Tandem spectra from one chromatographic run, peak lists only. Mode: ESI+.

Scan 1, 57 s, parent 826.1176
188.0701 27
189.0722 3
205.0978 13
206.1005 2
540.0075 3
622.0288 100
623.0316 17

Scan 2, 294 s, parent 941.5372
136.0754 34
169.1331 13
181.0967 29
197.1255 15
211.1438 15
231.1690 17
292.1284 72
293.1327 15
421.1716 76
441.3062 30
730.3790 17
730.9528 23
731.4549 15
941.5363 100

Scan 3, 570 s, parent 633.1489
223.0614 7
224.0651 5
225.0450 4
285.0107 3
287.0064 3
299.0629 8
300.0668 4
301.0565 4
355.0669 7
356.0729 5
357.0680 12
358.0691 6
361.0226 5
633.1498 100

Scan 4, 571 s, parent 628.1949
73.0456 9
223.0625 46
225.0401 26
281.0485 11
285.0093 29
286.0109 9
297.0839 12
299.0598 49
300.0618 12
355.0686 100
356.0678 25
357.0660 21
359.0275 29
371.0993 19

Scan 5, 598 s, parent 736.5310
304.2592 3
736.5352 100

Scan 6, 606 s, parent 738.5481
304.2615 8
738.5501 100

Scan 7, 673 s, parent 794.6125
794.6112 100

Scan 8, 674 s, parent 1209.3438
227.2002 15
309.2787 48
310.2836 10
1205.8024 3
1206.3508 4
1206.8644 5
1207.3920 4
1209.3470 100

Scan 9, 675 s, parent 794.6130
793.5562 2
794.6120 100

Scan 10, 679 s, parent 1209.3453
227.1969 11
309.2784 43
310.2782 8
1207.3728 3
1209.3461 100

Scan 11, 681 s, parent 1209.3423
227.2009 9
265.2523 3
283.2617 3
307.2533 3
309.2793 43
310.2833 11
1154.4241 3
1205.4705 3
1206.3710 3
1206.8135 3
1206.8612 3
1209.3472 100

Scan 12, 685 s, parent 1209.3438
227.1993 11
283.2653 3
309.2777 37
310.2823 9
657.4547 2
1154.0901 3
1205.7771 2
1206.8633 4
1207.3591 5
1209.3451 100

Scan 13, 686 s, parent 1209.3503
227.1992 12
228.2066 3
309.2789 35
310.2821 9
1154.1266 2
1154.4365 2
1205.8148 2
1206.3717 2
1206.8602 7
1207.3815 2
1209.3483 100

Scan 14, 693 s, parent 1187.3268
227.2014 14
283.2633 4
309.2793 45
310.2791 12
1183.1244 4
1183.3271 4
1183.4464 9
1183.7976 12
1184.1248 5
1184.5015 4
1184.7921 13
1185.1110 8
1185.8201 4
1187.3287 100

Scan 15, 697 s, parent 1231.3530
95.0843 2
227.2015 9
309.2761 31
310.2827 6
1227.4619 3
1227.8136 2
1228.4792 5
1228.8290 3
1228.8834 4
1229.1594 4
1229.3706 3
1229.4702 4
1229.8156 3
1231.3572 100

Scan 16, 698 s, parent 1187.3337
227.1983 8
309.2774 34
310.2802 7
1183.4418 6
1183.7990 9
1184.1184 7
1184.3330 3
1184.4469 10
1184.7986 6
1185.1249 4
1185.3503 4
1185.4548 3
1185.8002 3
1187.3292 100

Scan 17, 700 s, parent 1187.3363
227.2026 11
309.2767 30
310.2819 9
1183.1104 5
1183.4421 8
1183.7927 16
1184.1155 15
1184.3416 5
1184.4518 10
1184.7861 12
1185.1400 8
1185.7782 5
1185.8290 5
1187.3331 100

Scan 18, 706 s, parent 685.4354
497.2706 1
685.4359 100

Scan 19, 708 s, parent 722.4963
495.2643 8
496.2681 3
551.3295 11
552.3314 4
607.3909 10
608.3954 5
663.4526 9
664.4585 4
685.4359 100
686.4405 26

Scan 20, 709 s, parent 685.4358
685.4359 100

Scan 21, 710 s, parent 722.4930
495.2662 9
551.3240 11
607.3878 6
608.3898 6
663.4505 6
685.4360 100
686.4393 33
687.4464 4

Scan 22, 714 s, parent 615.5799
613.4388 1
615.5805 100

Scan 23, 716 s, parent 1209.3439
227.2001 4
309.2758 15
310.2838 4
1132.2119 2
1154.7639 2
1205.8173 2
1206.1392 2
1206.3682 2
1206.8633 2
1207.1490 2
1207.3362 2
1209.3441 100

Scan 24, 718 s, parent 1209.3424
227.1950 4
309.2783 13
310.2777 3
569.3909 2
1154.0981 3
1154.7577 2
1205.1360 2
1205.7999 2
1206.3726 4
1206.8289 2
1207.3810 3
1207.8008 2
1209.3422 100

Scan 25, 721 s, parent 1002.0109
309.2771 18
310.2819 6
641.5083 7
1002.0122 100

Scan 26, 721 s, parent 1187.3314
227.2000 7
309.2779 18
310.2796 3
1139.7430 2
1183.4552 6
1183.7825 7
1184.1277 5
1184.3363 3
1184.4504 8
1184.8035 7
1185.1337 7
1185.3237 2
1185.4666 4
1187.3351 100

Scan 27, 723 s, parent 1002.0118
307.2628 7
309.2786 26
310.2817 5
998.6872 4
1000.3499 4
1002.0089 100

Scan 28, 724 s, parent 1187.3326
227.1987 6
309.2758 12
310.2782 3
1183.1117 3
1183.4448 6
1183.7898 12
1184.1144 6
1184.3324 3
1184.4456 9
1184.7948 8
1185.1243 7
1185.4579 5
1185.8070 3
1187.3342 100

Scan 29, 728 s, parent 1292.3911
307.2612 11
308.2652 3
309.2776 15
1208.8475 3
1209.3429 6
1209.8335 5
1210.3401 2
1288.1849 2
1288.8966 8
1289.4092 10
1289.9087 10
1290.3990 6
1292.3978 100

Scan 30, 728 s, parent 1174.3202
227.2003 4
283.2576 7
309.2785 26
310.2770 8
1170.1229 4
1170.4252 4
1170.7810 8
1171.1169 5
1172.3488 7
1172.8173 4
1174.3290 100

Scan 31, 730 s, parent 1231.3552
227.1950 5
309.2777 14
310.2813 4
1184.4506 2
1227.1487 2
1227.8223 2
1228.1378 3
1228.4863 5
1228.8174 7
1229.1483 4
1229.3906 2
1229.4843 6
1229.8287 4
1231.3595 100

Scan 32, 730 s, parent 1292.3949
307.2643 9
309.2778 10
1187.3381 2
1208.8402 5
1209.3472 6
1209.8567 5
1210.3539 3
1288.9009 6
1289.4064 11
1289.9122 7
1290.3979 4
1290.8885 4
1292.3988 100

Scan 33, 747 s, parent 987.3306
309.2792 14
984.3137 7
984.9973 5
985.3301 7
987.3335 100

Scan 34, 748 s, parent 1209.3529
227.1967 4
307.2636 2
309.2787 14
310.2809 3
1154.4279 3
1155.0967 3
1156.1207 2
1205.4777 2
1205.7986 4
1206.4733 2
1206.8215 2
1206.8947 2
1207.8242 3
1209.3429 100

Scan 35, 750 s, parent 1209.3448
227.1998 4
309.2787 10
310.2829 2
1153.7753 2
1168.7754 2
1184.4542 2
1205.1316 2
1205.7981 2
1206.1158 2
1206.8380 2
1207.1252 2
1207.3302 2
1207.7806 2
1209.3446 100

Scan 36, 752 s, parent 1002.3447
307.2570 6
309.2786 18
1000.0212 4
1000.6548 4
1002.3427 100

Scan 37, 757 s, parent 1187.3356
227.1971 3
309.2784 8
310.2812 3
1139.7488 2
1183.1145 2
1183.4507 5
1183.7783 10
1184.1165 6
1184.4514 9
1184.7911 8
1185.1196 6
1185.4568 5
1185.7977 3
1187.3312 100

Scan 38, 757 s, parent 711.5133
327.2277 4
643.5278 100
644.5329 39
645.5341 15

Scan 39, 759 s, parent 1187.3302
227.1986 2
309.2779 10
310.2821 3
1183.1071 4
1183.4388 6
1183.7794 9
1184.1172 7
1184.4469 8
1184.7906 8
1185.1140 7
1185.3063 2
1185.4596 6
1185.7971 3
1187.3301 100

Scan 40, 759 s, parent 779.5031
158.9607 8
643.5264 100
644.5290 47
645.5301 13
646.5341 3

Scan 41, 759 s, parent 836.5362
87.9760 5
173.9878 65
215.9984 100
217.0007 4
643.5239 11
644.5359 4

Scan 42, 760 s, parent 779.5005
158.9641 7
643.5276 100
644.5310 42
645.5346 12
646.5352 3

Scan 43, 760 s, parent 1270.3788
307.2616 4
309.2762 11
310.2785 4
1186.8264 5
1187.3251 5
1187.8369 2
1188.3337 3
1266.3706 3
1266.8821 12
1267.3849 13
1267.8849 8
1268.4034 5
1268.8666 4
1270.3818 100

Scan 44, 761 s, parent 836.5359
87.9752 7
173.9875 86
174.9895 5
215.9974 100
216.9996 7
643.5262 17
644.5154 6

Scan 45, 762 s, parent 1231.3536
309.2774 9
310.2824 4
1183.4603 4
1184.4490 4
1227.4719 6
1227.8064 7
1228.1549 4
1228.4750 11
1228.8174 6
1229.1703 6
1229.4839 8
1229.8030 4
1229.8418 5
1231.3547 100

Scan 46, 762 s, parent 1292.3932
295.8940 4
307.2604 3
309.2790 7
1187.3358 3
1208.8453 2
1209.3416 3
1209.8633 2
1288.5308 2
1288.8893 5
1289.4087 10
1289.9061 6
1290.3660 5
1290.8364 2
1292.3960 100

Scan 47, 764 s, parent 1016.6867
309.2795 18
643.5221 5
1016.6870 100

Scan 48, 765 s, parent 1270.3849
307.2613 4
309.2764 12
310.2832 2
1186.8218 3
1187.3245 4
1187.8324 5
1188.3381 2
1266.3892 4
1266.8743 9
1267.3903 14
1267.8953 8
1268.3903 6
1270.3798 100

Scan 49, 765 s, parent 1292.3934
307.2622 8
309.2777 8
310.2820 3
1209.3466 3
1209.8125 2
1222.3433 2
1288.4069 2
1288.8969 5
1289.4042 7
1289.9049 6
1290.4119 8
1290.8665 3
1292.3931 100

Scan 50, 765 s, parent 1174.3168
227.2004 6
309.2786 12
310.2791 4
613.4298 3
1124.7520 3
1169.8049 3
1170.0994 8
1170.4454 5
1170.7848 10
1171.1116 4
1171.3635 5
1172.3646 4
1174.3257 100

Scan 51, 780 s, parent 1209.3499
227.2019 3
309.2764 10
310.2775 3
1153.7625 3
1154.4464 2
1154.7544 3
1170.4556 2
1207.3729 3
1209.3424 100

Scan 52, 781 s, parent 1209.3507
227.1966 3
309.2776 11
310.2841 4
353.3062 3
987.3215 2
1154.1095 3
1154.7544 3
1155.1080 4
1205.8020 3
1209.3435 100

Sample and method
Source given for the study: food metagenome
Mass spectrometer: maXis
This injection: food source: plant; extract: ethanol-water (19:1); material: sliced bread; method: C18 reverse phase, positive ESI, maXis Impact HD
Dataset: GFOP - Food - Italy - Italy plate2
